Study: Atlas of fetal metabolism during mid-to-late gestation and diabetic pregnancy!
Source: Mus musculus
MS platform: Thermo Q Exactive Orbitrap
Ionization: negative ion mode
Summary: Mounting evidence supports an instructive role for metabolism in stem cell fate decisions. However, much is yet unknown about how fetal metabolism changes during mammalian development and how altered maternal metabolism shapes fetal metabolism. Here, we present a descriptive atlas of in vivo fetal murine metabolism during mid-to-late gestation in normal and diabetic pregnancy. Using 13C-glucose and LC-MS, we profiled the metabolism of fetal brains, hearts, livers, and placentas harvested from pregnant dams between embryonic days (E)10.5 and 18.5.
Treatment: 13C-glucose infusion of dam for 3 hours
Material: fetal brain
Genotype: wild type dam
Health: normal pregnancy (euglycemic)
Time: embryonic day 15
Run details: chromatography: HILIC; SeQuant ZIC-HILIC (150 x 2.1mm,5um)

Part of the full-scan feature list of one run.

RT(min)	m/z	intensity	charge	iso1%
6.83	395.0091	1.1e5	-	-
6.83	158.0412	1.0e5	-	-
6.83	306.1476	9.5e4	-	-
6.83	245.0049	9.1e4	-	-
6.83	184.0592	8.9e4	-	-
6.83	250.0482	7.8e4	-	-
6.83	195.0608	7.4e4	-	-
6.83	378.1327	7.2e4	-	-
6.83	405.0852	7.0e4	-	-
6.83	237.1070	7.0e4	-	-
6.83	320.9984	6.9e4	-	-
6.83	114.0287	6.9e4	-	-
6.83	331.1320	6.3e4	-	-
6.83	391.1327	6.2e4	-	-
6.83	130.0125	5.9e4	-	-
6.83	227.0287	5.8e4	-	-
6.83	202.0309	5.8e4	-	-
6.83	210.0679	5.7e4	-	-
6.83	201.0689	5.2e4	-	-
6.83	88.0021	4.4e4	-	-
6.83	174.0062	4.3e4	-	-
6.83	171.0752	3.9e4	-	-
6.83	139.0048	3.8e4	-	-
6.83	399.1278	3.4e4	-	-
6.83	228.9539	3.1e4	-	-
6.83	369.0819	3.1e4	-	-
6.83	184.9321	3.0e4	-	-
6.88	115.0015	2.2e5	-	-
6.88	405.1217	2.1e5	1	34
6.88	431.1005	1.8e5	-	-
6.88	401.0537	1.6e5	-	-
6.88	376.9988	1.5e5	-	-
6.88	433.1092	1.1e5	-	-
6.88	449.1110	1.0e5	-	-
6.88	413.1070	9.8e4	-	-
6.88	302.0704	9.7e4	-	-
6.88	319.0008	8.6e4	-	-
6.88	381.0694	8.1e4	-	-
6.88	386.0907	7.5e4	-	-
6.88	134.0434	7.1e4	-	-
6.88	398.0954	6.5e4	-	-
6.88	401.0899	5.8e4	-	-
6.88	118.0418	5.2e4	-	-
6.88	146.0153	5.0e4	-	-
6.88	375.1113	4.8e4	-	-
6.93	297.9701	2.1e5	-	-
6.93	521.0289	1.9e5	-	-
6.93	314.0162	1.9e5	-	-
6.93	443.1175	1.9e5	-	-
6.93	149.0433	1.5e5	-	-
6.93	118.0537	1.5e5	-	-
6.93	366.1179	1.3e5	-	-
6.93	195.0562	1.1e5	-	-
6.93	357.0645	7.4e4	-	-
6.93	195.0680	6.8e4	-	-
6.93	272.9977	6.7e4	-	-
6.93	396.0151	6.7e4	-	-
6.93	118.0556	6.5e4	-	-
6.93	442.1212	5.7e4	-	-
6.93	221.0646	5.1e4	-	-
6.93	143.0328	4.7e4	-	-
6.93	585.1196	4.5e4	-	-
6.93	382.0596	3.4e4	-	-
6.98	231.0965	1.1e5	-	-
6.98	369.0641	7.5e4	-	-
6.98	395.0605	6.1e4	-	-
6.98	190.0300	4.9e4	-	-
7.08	999.1013	2.2e5	-	-
7.08	254.0318	1.1e5	-	-
7.08	76.9681	1.0e5	-	-
7.08	236.0025	8.4e4	-	-
7.13	756.1479	1.2e5	-	-
7.13	168.0409	1.1e5	-	-
7.13	81.9509	9.4e4	-	-
7.13	253.0113	8.2e4	-	-
7.13	207.9875	7.7e4	-	-
7.13	304.0681	7.1e4	-	-
7.13	197.9731	6.1e4	-	-
7.13	881.1583	5.8e4	-	-
7.13	152.9936	5.2e4	-	-
7.13	78.9563	4.8e4	-	-
7.18	880.1422	1.5e5	-	-
7.18	248.9730	1.5e5	-	-
7.18	334.0421	1.2e5	-	-
7.18	167.9950	1.2e5	-	-
7.18	226.0463	1.1e5	-	-
7.18	299.0988	9.2e4	-	-
7.18	149.9845	8.7e4	-	-
7.18	302.0661	8.5e4	-	-
7.18	331.5521	8.5e4	-	-
7.18	125.9854	8.4e4	-	-
7.18	93.9706	8.3e4	-	-
7.18	88.0280	7.2e4	-	-
7.18	341.0695	6.2e4	-	-
7.23	596.0801	2.2e5	-	-
7.23	278.9962	1.4e5	-	-
7.23	106.9786	1.3e5	-	-
7.23	632.1120	1.3e5	-	-
7.23	721.0944	1.1e5	-	-
7.23	423.0919	1.1e5	-	-
7.23	128.0054	1.1e5	-	-
7.23	470.0567	8.2e4	-	-
7.28	145.0779	2.2e5	-	-
7.28	277.0564	2.0e5	-	-
7.28	130.0757	1.9e5	-	-
7.28	402.1611	1.8e5	-	-
7.28	425.0507	1.7e5	-	-
7.28	130.0650	1.4e5	-	-
7.28	761.1839	1.2e5	-	-
7.28	292.0562	9.8e4	-	-
7.28	727.1484	9.6e4	-	-
7.28	886.1974	9.5e4	-	-
7.28	123.9760	9.4e4	-	-
7.28	116.0331	9.3e4	-	-
7.28	912.1230	9.1e4	-	-
7.28	83.0119	8.5e4	-	-
7.28	123.8961	8.2e4	-	-
7.28	130.0125	8.2e4	-	-
7.28	73.5668	8.0e4	-	-
7.28	638.1669	6.9e4	-	-
7.28	321.0435	6.9e4	-	-
7.28	147.0630	6.7e4	-	-
7.28	384.0469	5.5e4	-	-
7.28	201.0186	5.3e4	-	-
7.28	311.0599	5.0e4	-	-
7.33	299.0295	1.9e5	-	-
7.33	174.9907	1.8e5	-	-
7.33	175.0031	1.7e5	-	-
7.33	556.1185	1.2e5	-	-
7.33	432.1240	1.1e5	-	-
7.33	321.1023	1.0e5	-	-
7.33	353.0929	9.9e4	-	-
7.33	89.0355	9.1e4	-	-
7.33	300.0189	8.8e4	-	-
7.33	382.0597	8.7e4	-	-
7.33	767.2381	7.5e4	-	-
7.33	78.9566	6.9e4	-	-
7.33	283.1113	6.9e4	-	-
7.33	892.2519	6.2e4	-	-
7.33	369.0642	4.4e4	-	-
7.38	130.0446	2.0e5	-	-
7.38	130.0771	2.0e5	-	-
7.38	228.0788	1.9e5	-	-
7.38	337.0862	1.7e5	-	-
7.38	392.1977	1.5e5	-	-
7.38	304.0762	1.5e5	-	-
7.38	349.0628	1.4e5	-	-
7.38	477.1214	1.4e5	-	-
7.38	238.0181	1.3e5	-	-
7.38	562.1735	1.2e5	-	-
7.38	113.0223	1.1e5	-	-
7.38	322.0865	8.5e4	-	-
7.38	131.0601	6.2e4	-	-
7.38	88.0441	3.7e4	-	-
7.43	146.0568	2.1e5	-	-
7.43	175.0103	2.0e5	-	-
7.43	152.0420	1.8e5	-	-
7.43	278.0316	1.7e5	-	-
7.43	319.0759	1.4e5	-	-
7.43	121.0387	1.3e5	-	-
7.43	73.5674	1.2e5	-	-
7.43	808.1649	1.1e5	-	-
7.43	407.1972	1.0e5	-	-
7.43	341.1471	9.8e4	-	-
7.43	125.0334	9.2e4	-	-
7.43	182.9349	9.1e4	-	-
7.43	95.0231	6.7e4	-	-
7.43	838.1271	6.5e4	-	-
7.43	111.0180	6.1e4	-	-
7.43	131.0277	5.6e4	-	-
7.43	413.1529	5.6e4	-	-
7.43	166.0202	4.8e4	-	-
7.43	180.0643	4.1e4	-	-
7.43	73.6793	3.3e4	-	-
7.48	175.0542	2.1e5	-	-
7.48	88.0478	1.6e5	-	-
7.48	167.0413	1.6e5	-	-
7.48	145.0675	9.2e4	-	-
7.48	298.1108	7.3e4	-	-
7.48	323.0707	6.8e4	-	-
7.48	291.1282	4.6e4	-	-
7.48	117.0536	2.9e4	-	-
7.53	365.1324	1.2e5	-	-
7.53	129.0363	1.2e5	-	-
7.53	321.1276	9.0e4	-	-
7.53	188.1015	8.2e4	-	-
7.53	145.0712	7.7e4	-	-
7.53	80.9633	7.7e4	-	-
7.53	145.0837	7.1e4	-	-
7.53	196.0265	6.1e4	-	-
7.53	145.0355	6.0e4	-	-
7.53	412.0282	4.8e4	-	-
7.58	378.0692	1.2e5	-	-
7.58	254.6959	8.5e4	-	-
7.58	221.0747	7.6e4	-	-
7.58	322.0186	5.8e4	-	-
7.58	130.9983	5.7e4	-	-
7.58	556.1010	4.0e4	-	-
7.58	182.9442	3.7e4	-	-
7.58	302.0968	3.6e4	-	-
7.58	135.0428	3.2e4	-	-
7.63	482.1045	2.0e5	-	-
7.63	382.5473	1.8e5	-	-
7.63	766.1014	1.3e5	-	-
7.63	219.0680	1.2e5	-	-
7.63	145.0485	1.0e5	-	-
7.63	253.0000	9.8e4	-	-
7.63	220.0713	9.1e4	-	-
7.63	481.0966	8.6e4	-	-
7.63	182.9901	7.9e4	-	-
7.63	182.9531	7.2e4	-	-
7.63	394.0961	7.1e4	-	-
7.63	153.5305	6.2e4	-	-
7.63	653.1343	6.2e4	-	-
7.63	453.0694	5.7e4	-	-
7.63	171.0644	3.5e4	-	-
7.68	306.0154	1.6e5	-	-
7.68	613.1551	1.6e5	-	-
7.68	306.0555	1.4e5	-	-
7.68	99.0067	1.4e5	-	-
7.68	306.1307	1.3e5	-	-
7.68	328.0558	1.3e5	-	-
7.68	263.0070	1.1e5	-	-
7.68	339.0821	1.0e5	-	-
7.68	393.0451	8.1e4	-	-
7.68	129.5386	6.5e4	-	-
7.68	293.0403	4.6e4	-	-
7.68	135.5386	4.4e4	-	-
7.73	286.0579	2.1e5	1	18
7.73	313.1258	1.7e5	-	-
7.73	264.1068	1.5e5	-	-
7.73	272.0867	1.4e5	-	-
7.73	328.1253	1.4e5	-	-
7.73	614.1525	1.3e5	-	-
7.73	444.1682	1.1e5	-	-
7.73	339.0604	1.0e5	-	-
7.73	130.9988	1.0e5	-	-
7.73	353.0698	9.5e4	-	-
7.73	358.0880	6.4e4	-	-
7.73	76.5186	6.4e4	-	-
7.73	96.9755	6.2e4	-	-
7.73	295.0911	4.8e4	-	-
7.73	144.0644	4.6e4	-	-
7.73	314.1095	3.9e4	-	-
7.73	191.0458	3.4e4	-	-
7.73	172.9559	3.2e4	-	-
7.78	320.0595	1.7e5	-	-
7.78	306.0883	1.5e5	-	-
7.78	146.0304	1.1e5	-	-
7.78	281.0429	1.0e5	-	-
7.78	292.0777	8.9e4	-	-
7.78	148.0435	7.8e4	-	-
7.78	271.0583	7.4e4	-	-
7.78	99.0431	6.8e4	-	-
7.78	214.0799	6.2e4	-	-
7.78	236.0283	5.4e4	-	-
7.78	704.1927	5.2e4	-	-
7.78	429.1006	5.0e4	-	-
7.78	170.0440	4.0e4	-	-
7.78	143.0439	4.0e4	-	-
7.78	88.0021	2.9e4	-	-
7.83	96.9579	1.6e5	-	-
7.83	145.9967	1.5e5	-	-
7.83	361.0986	1.4e5	1	35
7.83	165.0565	1.0e5	-	-
7.83	96.9637	6.6e4	-	-
7.83	341.1058	6.3e4	-	-
7.83	146.0895	6.2e4	-	-
7.83	250.0910	5.6e4	-	-
7.83	637.1876	5.6e4	-	-
7.83	276.1079	5.2e4	-	-
7.83	218.0284	5.1e4	-	-
7.83	170.0320	4.8e4	-	-
7.83	96.9422	3.9e4	-	-
7.83	173.0430	3.7e4	-	-
7.83	84.0436	3.6e4	-	-
7.83	365.0473	2.9e4	-	-
7.83	329.0276	2.9e4	-	-
7.88	247.0913	1.9e5	-	-
7.88	244.0151	1.8e5	-	-
7.88	154.0250	1.2e5	-	-
7.88	226.0463	1.2e5	-	-
7.88	244.1014	1.2e5	-	-
7.88	293.0968	1.2e5	-	-
7.88	476.1608	1.1e5	-	-
7.88	105.0640	9.3e4	-	-
7.88	151.9998	8.0e4	-	-
7.88	204.0492	7.0e4	-	-
7.88	544.1624	6.8e4	-	-
7.88	149.0476	6.7e4	-	-
7.88	337.1255	6.5e4	-	-
7.88	294.0998	6.4e4	-	-
7.88	477.1640	6.2e4	-	-
7.88	182.0298	6.1e4	-	-
7.88	842.2895	5.7e4	-	-
7.88	169.0289	5.5e4	-	-
7.88	102.0428	5.4e4	-	-
7.88	478.1670	5.2e4	-	-
7.88	316.0814	4.3e4	-	-
7.88	301.1126	4.2e4	-	-
7.88	102.0652	4.2e4	-	-
7.88	140.0095	4.2e4	-	-
7.88	820.2545	3.7e4	-	-
7.88	317.0850	3.7e4	-	-
7.88	449.1029	3.3e4	-	-
7.88	215.0439	3.3e4	-	-
7.88	138.9780	3.2e4	-	-
7.93	96.9570	2.1e5	-	-
7.93	228.0619	1.9e5	-	-
7.93	135.0380	1.4e5	-	-
7.93	98.9718	1.4e5	-	-
7.93	659.2256	1.3e5	1	49
7.93	96.9707	1.3e5	-	-
7.93	548.1856	1.2e5	-	-
7.93	96.9771	1.1e5	-	-
7.93	315.0782	9.7e4	-	-
7.93	287.0989	9.1e4	-	-
7.93	695.2384	8.8e4	-	-
7.93	180.9499	8.6e4	-	-
7.93	148.0580	8.1e4	-	-
7.93	242.0775	7.5e4	-	-
7.93	351.0908	7.5e4	-	-
7.93	512.1732	6.5e4	-	-
7.93	349.1173	5.8e4	-	-
7.93	357.1309	5.1e4	-	-
7.93	167.0327	4.7e4	-	-
7.93	454.1228	4.4e4	-	-
7.93	423.0263	4.4e4	-	-
7.93	186.0234	4.0e4	-	-
7.93	166.0419	3.2e4	-	-
7.93	324.0545	3.1e4	-	-
7.98	173.9771	1.9e5	-	-
7.98	244.0966	1.7e5	-	-
7.98	174.0991	1.5e5	-	-
7.98	146.0556	1.3e5	-	-
7.98	343.0880	1.2e5	-	-
7.98	343.1243	8.7e4	-	-
7.98	146.0338	8.0e4	-	-
7.98	294.0487	7.8e4	-	-
7.98	245.0543	5.9e4	-	-
7.98	266.0391	5.1e4	-	-
7.98	209.0675	3.6e4	-	-
7.98	164.9530	3.5e4	-	-
7.98	304.1127	3.4e4	-	-
7.98	217.0808	3.3e4	-	-
7.98	156.0646	3.3e4	-	-
7.98	241.2151	3.3e4	-	-
7.98	185.0547	3.2e4	-	-
7.98	205.1576	2.8e4	-	-
7.98	147.0587	2.6e4	-	-
7.98	86.0228	2.5e4	-	-
8.03	174.0691	1.9e5	-	-
8.03	174.0256	1.9e5	-	-
8.03	174.0582	1.5e5	-	-
8.03	272.0519	1.5e5	-	-
8.03	174.0198	1.5e5	-	-
8.03	174.0058	1.4e5	-	-
8.03	155.0634	9.3e4	-	-
8.03	382.0970	8.7e4	-	-
8.03	357.1516	7.9e4	-	-
8.03	146.0309	7.2e4	-	-
8.03	174.0740	4.6e4	-	-
8.03	267.0702	4.3e4	-	-
8.03	308.0603	3.8e4	-	-
8.03	392.0934	3.6e4	-	-
8.08	357.1038	2.1e5	-	-
8.08	315.0933	1.8e5	1	24
8.08	132.0112	1.1e5	-	-
8.08	178.0522	9.5e4	-	-
8.08	142.0487	6.0e4	-	-
8.08	296.0799	4.9e4	-	-
8.08	374.0827	4.6e4	-	-
8.08	143.0328	2.5e4	-	-
8.14	196.0202	1.1e5	-	-
8.14	174.2222	5.6e4	-	-
8.14	133.0251	4.3e4	-	-
8.14	89.0419	4.2e4	-	-
8.14	304.0761	4.2e4	-	-
8.14	301.0626	3.4e4	-	-
8.14	385.1253	3.2e4	-	-
8.14	317.1091	3.2e4	-	-
8.14	182.9785	2.9e4	-	-
8.14	269.0871	2.6e4	-	-
8.19	397.1264	1.2e5	-	-
8.19	283.0958	8.9e4	-	-
8.19	131.0328	8.4e4	-	-
8.19	154.0101	7.7e4	-	-
8.19	329.0577	6.9e4	-	-
8.19	236.0753	6.5e4	-	-
8.19	116.0445	6.1e4	-	-
8.19	634.1481	5.7e4	-	-
8.19	243.0963	4.8e4	-	-
8.19	268.0839	3.6e4	-	-
8.19	401.0121	3.6e4	-	-
8.19	184.9314	3.4e4	-	-
8.19	326.1080	2.3e4	-	-
8.24	620.1323	1.4e5	1	30
8.24	354.0695	1.2e5	-	-
8.24	662.1429	1.1e5	-	-
8.24	670.1609	9.1e4	-	-
